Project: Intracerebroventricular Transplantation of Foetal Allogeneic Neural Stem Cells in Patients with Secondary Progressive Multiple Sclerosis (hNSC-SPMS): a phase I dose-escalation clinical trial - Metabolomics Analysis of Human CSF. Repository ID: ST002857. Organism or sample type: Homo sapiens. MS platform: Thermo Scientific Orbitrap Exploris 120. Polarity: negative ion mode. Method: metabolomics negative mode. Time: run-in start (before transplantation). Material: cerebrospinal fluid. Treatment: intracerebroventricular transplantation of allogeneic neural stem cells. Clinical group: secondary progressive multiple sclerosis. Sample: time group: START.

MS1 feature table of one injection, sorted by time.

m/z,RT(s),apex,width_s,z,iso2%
263.060,128,1.0e6,1,-,-
195.139,128,4.2e5,1,-,-
830.591,128,3.3e5,3,-,-
803.197,128,2.2e5,2,-,-
403.325,128,1.9e5,1,-,-
418.326,128,1.6e5,2,-,-
832.604,128,1.5e5,1,-,-
377.004,129,1.3e6,1,-,-
449.043,129,1.2e6,1,-,-
530.050,129,4.4e5,1,-,-
203.108,129,3.7e5,1,-,-
359.011,129,3.5e5,1,-,-
352.202,129,3.3e5,7,-,-
506.027,129,3.0e5,1,-,-
379.001,129,2.1e5,1,-,-
871.690,129,1.7e5,4,-,-
465.075,129,1.6e5,1,-,-
134.047,129,1.3e5,3,-,-
403.306,129,9.9e4,1,-,-
443.196,129,3.8e5,6,-,-
358.013,129,3.1e5,2,-,-
419.283,129,2.6e5,3,-,-
313.202,129,2.4e5,2,-,-
501.051,129,2.2e5,2,-,-
335.117,129,2.0e5,2,-,-
241.217,129,1.4e5,6,-,-
371.244,129,1.2e6,1,-,-
374.044,129,5.4e5,2,-,-
465.307,129,3.6e5,7,-,-
120.032,129,3.1e5,7,-,-
674.097,129,2.8e5,3,-,-
391.289,129,2.7e5,6,-,-
147.947,129,2.5e5,5,-,-
311.117,129,2.5e5,5,-,-
744.140,129,1.9e5,7,-,-
747.116,129,1.4e5,1,-,-
404.292,129,1.4e5,1,-,-
383.175,129,5.2e5,6,-,-
411.001,129,4.2e5,2,-,-
467.232,129,3.9e5,2,-,-
223.798,129,3.7e5,4,-,-
667.141,129,1.1e5,4,-,-
277.033,130,5.0e5,1,-,-
169.017,130,3.8e5,2,-,-
409.190,130,3.5e5,1,-,-
794.547,130,3.3e5,3,-,-
794.582,130,2.6e5,4,-,-
225.796,130,2.2e5,5,-,-
463.113,130,2.1e5,1,-,-
417.268,130,1.8e5,7,-,-
686.152,130,1.8e5,4,-,-
534.354,130,1.4e5,3,-,-
71.014,130,1.2e5,5,-,-
275.036,130,1.2e6,1,-,-
207.139,130,4.7e5,1,-,-
168.020,130,4.3e5,2,-,-
195.015,130,3.3e5,1,-,-
495.299,130,2.5e5,1,-,-
153.869,130,1.9e5,6,-,-
435.278,130,1.8e5,4,-,-
343.267,130,1.5e5,7,-,-
821.566,130,1.4e5,4,-,-
255.233,130,1.2e6,30,-,-
597.099,130,6.4e5,4,-,-
768.531,130,2.7e5,7,-,-
462.116,130,2.0e5,7,-,-
129.056,130,1.9e5,4,-,-
393.105,130,1.6e5,4,-,-
446.242,130,1.1e5,5,-,-
149.945,130,1.1e5,5,-,-
463.328,131,1.0e6,1,1,-
253.075,131,8.2e5,1,-,-
117.929,131,7.2e5,18,-,-
446.170,131,5.6e5,8,-,-
429.180,131,4.5e5,6,-,-
562.998,131,3.9e5,1,-,-
451.171,131,8.0e5,1,-,-
251.165,131,2.6e5,2,-,-
245.845,131,8.1e4,2,-,-
452.072,131,6.1e5,1,1,-
375.060,131,4.9e5,1,-,-
365.050,131,3.0e5,2,-,-
150.989,131,1.9e5,1,-,-
391.125,131,1.6e5,2,-,-
375.079,131,1.3e6,1,-,-
335.003,131,1.3e6,1,-,-
419.151,131,1.1e6,6,1,46
587.221,131,1.1e6,1,-,-
435.082,131,6.5e5,1,-,-
282.995,131,6.4e5,1,-,-
450.043,131,5.4e5,3,-,-
357.068,131,4.7e5,1,-,-
390.094,131,3.7e5,1,-,-
451.040,131,3.5e5,3,-,-
367.161,131,3.5e5,7,-,-
745.118,131,3.3e5,2,1,35
443.123,131,3.2e5,1,-,-
820.601,131,2.8e5,6,-,-
433.012,131,2.7e5,1,-,-
454.274,131,2.7e5,5,-,-
317.055,131,2.5e5,2,-,-
255.197,131,2.4e5,2,-,-
847.625,131,2.3e5,5,-,-
357.247,131,2.3e5,5,-,-
795.551,131,2.1e5,4,-,-
505.051,131,2.0e5,1,-,-
281.249,131,2.0e5,6,-,-
404.292,131,1.8e5,4,-,-
156.912,131,1.5e5,4,-,-
817.157,131,1.5e5,4,-,-
657.157,131,1.5e5,3,-,-
150.009,131,1.4e5,3,-,-
579.357,131,1.3e5,4,-,-
363.185,131,1.3e5,4,-,-
761.149,131,1.3e5,2,-,-
395.239,131,1.2e5,2,-,-
509.064,132,1.1e6,1,1,13
495.049,132,7.0e5,1,-,-
431.338,132,5.1e5,3,1,-
409.136,132,4.7e5,1,-,-
405.304,132,3.9e5,3,-,-
277.181,132,3.5e5,1,-,-
316.057,132,3.2e5,2,-,-
421.309,132,3.1e5,3,-,-
136.863,132,2.8e5,1,-,-
485.020,132,2.7e5,3,-,-
822.117,132,2.6e5,5,-,-
381.195,132,2.0e5,6,-,-
535.403,132,1.9e5,4,-,-
379.216,132,1.9e5,2,-,-
405.268,132,1.4e5,6,-,-
423.306,132,1.4e5,2,-,-
467.123,132,1.4e5,2,-,-
487.017,132,1.3e5,2,-,-
941.160,132,1.1e5,4,-,-
618.485,132,1.1e5,2,-,-
614.358,132,1.1e5,4,-,-
525.042,132,1.0e5,2,-,-
594.376,132,9.8e4,6,-,-
527.253,132,8.0e4,4,-,-
213.149,132,6.0e4,2,-,-
334.137,132,2.6e5,1,-,-
387.125,132,2.2e5,1,-,-
253.144,132,1.9e5,1,-,-
507.122,132,1.2e5,4,-,-
217.123,132,1.1e5,1,-,-
161.046,132,6.9e5,1,-,-
253.181,132,2.6e5,2,-,-
227.165,132,1.8e5,1,-,-
222.125,132,1.2e5,6,-,-
179.056,132,1.1e5,3,-,-
403.252,132,1.0e5,2,-,-
315.022,132,2.8e5,2,-,-
341.197,132,1.1e5,4,-,-
521.387,132,1.0e5,3,-,-
453.271,133,1.3e6,21,-,-
327.218,133,9.8e5,1,1,-
306.197,133,8.0e5,7,-,-
313.238,133,7.1e5,1,-,-
403.325,133,3.0e5,4,-,-
136.863,133,2.7e5,1,-,-
376.078,133,2.3e5,3,-,-
361.278,133,2.1e5,7,-,-
617.482,133,1.7e5,4,-,-
308.198,133,1.5e5,4,-,-
434.991,133,1.5e5,2,-,-
940.162,133,1.4e5,4,-,-
474.388,133,1.3e5,6,-,-
339.236,133,1.2e5,5,-,-
418.326,133,1.2e5,4,-,-
818.159,133,1.1e5,3,-,-
447.171,133,8.7e4,4,-,-
112.052,133,7.3e4,3,-,-
417.341,133,9.0e5,8,1,-
136.892,133,7.1e5,6,-,-
449.294,133,6.2e5,6,1,37
669.175,133,3.9e5,5,1,-
132.900,133,1.6e5,4,-,-
275.054,133,1.0e5,2,-,-
221.067,133,9.5e4,3,-,-
469.103,133,9.2e4,4,-,-
536.406,133,8.9e4,2,-,-
942.159,133,7.3e4,1,-,-
762.151,133,6.8e4,2,-,-
411.170,133,7.8e5,12,-,-
241.181,133,6.5e5,1,-,-
311.063,133,6.4e5,1,-,-
279.197,133,2.1e5,1,-,-
143.108,133,9.8e4,3,-,-
859.092,133,9.7e4,2,-,-
160.038,133,8.7e4,3,-,-
522.137,133,7.2e4,3,-,-
431.033,134,1.4e6,1,1,20
391.019,134,9.0e5,1,1,-
403.289,134,7.2e5,6,-,-
517.046,134,7.0e5,1,1,50
463.059,134,5.1e5,1,1,-
283.155,134,5.0e5,1,-,-
301.006,134,4.3e5,2,-,-
655.159,134,2.7e5,6,-,-
284.974,134,2.2e5,2,-,-
385.260,134,2.0e5,2,-,-
618.478,134,2.0e5,1,-,-
611.402,134,1.9e5,3,-,-
445.085,134,1.9e5,4,-,-
318.980,134,1.7e5,1,-,-
226.007,134,1.3e5,2,-,-
271.228,134,1.3e5,1,-,-
381.029,134,1.1e5,2,-,-
819.157,134,9.6e4,3,-,-
367.014,134,8.8e4,2,-,-
486.020,134,8.7e4,2,-,-
470.287,134,8.6e4,2,-,-
687.578,134,6.9e4,1,-,-
375.042,134,1.3e6,1,-,-
893.156,134,1.1e6,6,1,67
117.929,134,1.1e6,2,-,-
311.223,134,8.1e5,1,1,-
240.023,134,8.1e5,1,-,-
405.286,134,6.4e5,1,-,-
315.254,134,4.8e5,1,-,-
473.385,134,4.7e5,4,-,-
803.106,134,4.6e5,6,1,65
225.150,134,4.2e5,2,-,-
520.394,134,4.2e5,5,-,-
367.222,134,2.9e5,8,-,-
821.116,134,2.8e5,4,-,-
269.212,134,2.2e5,3,-,-
525.201,134,2.1e5,4,-,-
656.160,134,1.9e5,5,-,-
348.203,134,1.8e5,1,-,-
671.173,134,1.7e5,4,-,-
823.115,134,1.6e5,6,-,-
381.241,134,1.6e5,1,-,-
939.161,134,1.4e5,4,-,-
335.117,134,1.2e5,1,-,-
358.013,134,1.0e5,1,-,-
585.528,134,8.9e4,3,-,-
832.606,134,7.5e4,2,-,-
225.008,134,1.1e6,2,-,-
391.270,134,1.8e5,1,-,-
701.594,134,1.5e5,4,-,-
236.096,134,9.0e4,3,-,-
435.082,134,7.4e5,1,1,-
563.380,134,6.1e5,1,-,-
259.119,134,5.4e5,1,-,-
83.050,134,4.3e5,1,-,-
319.140,134,4.1e5,1,-,-
127.040,134,2.5e5,1,-,-
368.265,134,2.3e5,4,-,-
115.040,134,1.1e5,5,-,-
428.050,134,1.1e5,2,-,-
389.077,135,9.4e5,1,-,-
183.139,135,5.0e5,2,-,-
593.373,135,2.3e5,5,-,-
463.113,135,1.7e5,4,-,-
857.093,135,1.2e5,3,-,-
155.874,135,1.1e5,4,-,-
932.131,135,9.8e4,1,-,-
443.242,135,1.4e6,16,-,-
243.197,135,6.7e5,1,-,-
449.061,135,4.6e5,2,-,-
451.023,135,3.7e5,3,1,-
379.216,135,8.2e5,1,-,-
123.902,135,6.2e5,21,-,-
302.985,135,4.9e5,2,-,-
575.070,135,3.4e5,3,-,-
225.062,135,2.9e5,3,-,-
82.954,135,1.9e5,2,-,-
301.041,135,1.2e6,1,-,-
173.025,135,1.1e6,1,-,-
375.042,135,8.1e5,1,-,-
78.919,135,5.2e5,25,-,-
469.283,135,3.8e5,3,-,-
433.067,136,1.3e6,1,-,-
374.044,136,1.1e6,1,-,-
528.070,136,5.8e5,2,-,-
210.012,136,4.4e5,1,-,-
931.131,136,3.2e5,3,-,-
312.172,136,3.0e5,4,-,-
125.900,136,2.7e5,4,-,-
135.895,136,2.6e5,8,-,-
161.914,136,2.2e5,3,-,-
343.171,136,7.5e5,4,-,-
126.965,136,7.2e5,16,-,-
445.239,136,6.2e5,7,-,-
136.863,136,4.3e5,5,-,-
166.994,136,3.5e5,11,-,-
366.164,136,3.3e5,2,-,-
89.024,136,6.8e5,16,-,-
392.309,136,5.1e5,5,-,-
929.133,136,4.6e5,2,-,-
352.206,136,3.6e5,6,-,-
226.987,137,8.7e5,1,-,-
392.317,137,2.1e5,7,-,-
830.592,137,1.5e5,3,-,-
453.092,137,8.3e5,1,-,-
471.080,137,7.8e5,1,-,-
503.069,137,5.3e5,1,-,-
495.049,137,1.8e5,2,-,-
134.865,137,1.0e6,20,-,-
507.012,137,8.0e5,1,-,-
509.010,137,4.5e5,1,-,-
581.104,137,4.3e5,1,1,-
515.181,137,2.6e5,1,-,-
408.269,137,2.2e5,4,-,-
135.971,137,2.1e5,9,-,-
540.093,137,1.9e5,4,-,-
284.268,137,1.2e5,6,-,-
115.040,137,1.0e5,7,-,-
419.051,137,1.1e6,1,-,-
523.062,137,6.9e5,2,1,-
595.102,137,5.8e5,2,1,-
282.995,137,5.5e5,1,-,-
505.052,137,4.6e5,1,-,-
417.322,137,2.7e5,7,-,-
716.126,137,2.6e5,3,-,-
745.118,137,2.4e5,2,1,-
217.854,137,1.8e5,2,-,-
594.376,137,1.3e5,5,-,-
242.038,138,5.9e5,1,-,-
167.020,138,4.6e5,1,-,-
311.063,138,3.0e5,2,-,-
256.236,138,2.3e5,2,-,-
129.056,138,2.1e5,4,-,-
393.105,138,2.0e5,3,-,-
955.121,138,1.8e5,4,-,-
255.197,138,1.7e5,1,-,-
283.050,138,1.7e5,2,-,-
405.286,138,1.2e5,4,-,-
445.085,138,1.2e6,1,1,20
387.097,138,1.1e6,1,-,-
317.072,138,8.6e5,1,-,-
463.095,138,8.1e5,1,-,-
357.014,138,7.9e5,1,1,-
301.006,138,4.9e5,1,-,-
619.283,138,4.8e5,1,-,-
356.084,138,4.6e5,1,-,-
103.040,138,3.1e5,2,-,-
89.042,138,2.7e5,1,-,-
300.043,138,1.4e5,2,-,-
88.004,138,1.2e5,6,-,-
729.142,138,1.2e6,3,1,44
485.020,138,1.0e6,2,1,-
595.119,138,9.6e5,2,1,21
463.059,138,8.4e5,3,1,27
367.125,138,3.6e5,1,-,-
715.126,138,3.0e5,3,-,-
946.183,138,2.6e5,3,1,-
379.216,138,2.6e5,1,-,-
669.175,138,2.4e5,3,-,-
391.019,138,2.4e5,3,-,-
794.547,138,2.0e5,1,-,-
439.183,138,2.0e5,1,-,-
488.017,138,1.9e5,3,-,-
953.123,138,1.8e5,3,-,-
617.102,138,1.4e5,2,-,-
340.203,138,1.4e5,2,-,-
366.165,138,1.3e5,4,-,-
850.490,138,1.3e5,5,-,-
818.158,138,1.1e5,3,-,-
112.955,138,1.1e5,4,-,-
794.582,138,9.6e4,5,-,-
907.208,138,9.2e4,3,-,-
593.123,138,7.7e5,2,1,-
271.228,138,5.7e5,2,-,-
662.056,138,3.9e5,1,1,-
444.245,138,3.1e5,15,-,-
512.039,138,2.9e5,3,-,-
768.532,138,1.8e5,4,1,-
579.070,138,1.5e5,2,-,-
527.254,138,1.1e5,5,-,-
717.125,138,1.1e5,3,-,-
92.025,138,7.1e4,2,-,-
454.274,139,2.3e5,6,-,-
237.150,139,1.5e5,2,-,-
452.040,139,9.1e4,1,-,-
171.103,139,1.6e5,3,-,-
248.582,139,1.2e5,4,-,-
307.200,139,1.1e5,5,-,-
298.156,139,1.0e5,5,-,-
84.951,139,1.0e5,5,-,-
343.267,139,9.1e4,1,-,-
669.121,139,7.0e5,2,1,31
705.097,139,5.2e5,3,1,79
269.212,139,4.1e5,3,-,-
197.155,139,2.8e5,2,-,-
846.621,139,1.4e5,5,-,-
506.052,139,1.3e5,2,-,-
455.267,139,8.5e4,3,-,-
404.292,139,8.3e4,3,-,-
943.184,139,3.4e5,5,1,108
732.117,139,1.4e5,3,-,-
127.897,139,1.1e5,4,-,-
261.985,139,1.0e5,4,-,-
956.152,139,9.5e4,4,-,-
277.033,139,9.0e4,5,-,-
119.035,139,8.6e4,3,-,-
348.203,139,7.5e4,4,-,-
470.287,139,6.2e4,2,-,-
